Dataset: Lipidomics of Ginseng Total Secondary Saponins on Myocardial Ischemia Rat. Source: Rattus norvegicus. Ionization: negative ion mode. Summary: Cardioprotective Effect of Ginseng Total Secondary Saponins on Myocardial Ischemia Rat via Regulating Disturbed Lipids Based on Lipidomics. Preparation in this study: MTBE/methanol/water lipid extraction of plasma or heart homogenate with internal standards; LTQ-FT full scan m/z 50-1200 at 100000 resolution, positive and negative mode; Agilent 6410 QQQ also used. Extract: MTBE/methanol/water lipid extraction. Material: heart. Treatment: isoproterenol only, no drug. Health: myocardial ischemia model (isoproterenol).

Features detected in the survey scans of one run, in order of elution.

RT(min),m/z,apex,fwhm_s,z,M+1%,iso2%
12.97,833.785,2.7e3,4,-,-,-
12.99,849.596,1.1e4,6,-,-,-
12.99,429.311,5.4e3,6,-,-,-
12.99,820.619,4.2e3,6,-,-,-
12.99,833.749,3.4e3,11,-,-,-
12.99,794.635,2.0e3,10,-,-,-
13.01,868.642,1.2e4,8,1,60,-
13.01,728.559,1.0e4,5,-,-,-
13.01,926.609,7.8e3,7,-,-,-
13.02,414.821,1.4e4,5,-,-,-
13.02,816.575,1.2e4,7,1,56,-
13.02,842.589,1.2e4,7,1,51,-
13.02,778.559,5.6e3,19,-,-,-
13.02,830.570,4.4e3,7,-,-,-
13.04,600.512,9.1e3,6,-,-,-
13.04,745.578,3.7e3,10,-,-,-
13.04,855.713,3.7e3,5,-,-,-
13.04,792.539,3.5e3,7,-,-,-
13.05,662.572,1.3e4,9,1,55,-
13.05,590.551,1.2e4,3,-,-,-
13.05,626.528,8.5e3,6,-,-,-
13.05,627.531,7.1e3,6,-,-,-
13.05,767.605,6.2e3,5,-,-,-
13.05,745.509,3.3e3,10,-,-,-
13.05,829.581,2.9e3,22,-,-,-
13.07,820.605,1.3e4,6,1,69,-
13.07,910.653,1.2e4,7,1,49,-
13.07,653.546,1.2e4,3,-,-,-
13.07,828.514,1.1e4,6,-,-,-
13.07,854.572,2.3e3,4,-,-,-
13.09,880.528,1.1e4,6,1,45,-
13.09,838.557,9.7e3,11,-,-,-
13.09,829.533,4.4e3,11,-,-,-
13.10,592.363,8.7e3,19,2,108,-
13.10,1185.785,2.7e3,8,-,-,-
13.12,1002.709,1.4e4,7,1,80,-
13.12,875.684,1.2e4,4,1,49,-
13.12,860.597,6.1e3,9,-,-,-
13.12,852.574,3.1e3,10,-,-,-
13.14,408.821,6.9e3,4,-,-,-
13.15,759.557,1.4e4,5,-,-,-
13.15,737.556,1.2e4,7,1,37,-
13.15,848.576,7.4e3,6,-,-,-
13.15,872.637,5.3e3,6,-,-,-
13.17,869.674,1.1e4,7,-,-,-
13.17,833.629,8.5e3,5,-,-,-
13.17,906.633,7.7e3,5,-,-,-
13.17,979.633,5.2e3,4,-,-,-
13.17,708.530,3.4e3,9,-,-,-
13.18,421.829,1.1e4,6,-,-,-
13.18,715.550,1.1e4,6,1,58,41
13.18,785.513,1.1e4,8,-,-,-
13.18,847.653,7.4e3,6,-,-,-
13.18,852.496,6.5e3,7,-,-,-
13.18,899.581,5.9e3,7,-,-,-
13.18,865.501,4.6e3,18,-,-,-
13.18,593.367,4.6e3,8,-,-,-
13.18,656.581,4.3e3,5,-,-,-
13.18,864.574,4.2e3,8,-,-,-
13.18,421.835,2.6e3,4,-,-,-
13.18,834.598,2.0e3,7,-,-,-
13.20,718.528,1.3e4,15,-,-,-
13.20,846.600,1.2e4,6,1,56,-
13.20,808.584,1.2e4,6,1,35,-
13.20,768.542,1.1e4,15,-,-,-
13.20,762.506,8.4e3,16,-,-,-
13.20,738.506,7.5e3,12,-,-,-
13.20,706.524,6.2e3,5,-,-,-
13.20,885.549,6.0e3,9,-,-,-
13.20,656.509,4.6e3,8,-,-,-
13.20,902.512,3.4e3,7,-,-,-
13.20,641.546,3.1e3,4,-,-,-
13.22,716.488,3.9e3,12,-,-,-
13.22,815.505,3.6e3,8,-,-,-
13.22,861.546,2.6e3,6,-,-,-
13.23,629.491,1.2e4,7,-,-,-
13.23,928.625,9.1e3,5,-,-,-
13.23,902.608,8.6e3,4,-,-,-
13.23,740.522,7.5e3,13,-,-,-
13.23,873.669,7.3e3,8,-,-,-
13.23,784.585,6.1e3,4,-,-,-
13.23,714.506,5.3e3,14,1,44,-
13.23,1103.732,4.8e3,6,-,-,-
13.25,936.668,1.3e4,5,-,-,-
13.25,704.559,1.2e4,5,-,-,-
13.25,684.543,4.2e3,7,-,-,-
13.27,797.654,1.1e4,9,-,-,-
13.27,1084.714,8.4e3,4,-,-,-
13.27,792.541,4.6e3,7,-,-,-
13.27,849.638,4.4e3,10,-,-,-
13.28,925.634,5.4e3,8,-,-,-
13.28,856.593,3.9e3,36,-,-,-
13.28,857.396,2.3e3,5,2,90,-
13.30,941.636,1.5e4,9,1,61,-
13.30,428.842,1.3e4,7,-,-,-
13.30,857.195,5.0e3,8,-,-,-
13.30,683.497,3.2e3,5,-,-,-
13.31,771.638,1.4e4,6,-,-,-
13.31,870.622,9.5e3,6,1,49,-
13.31,870.673,6.7e3,15,-,-,-
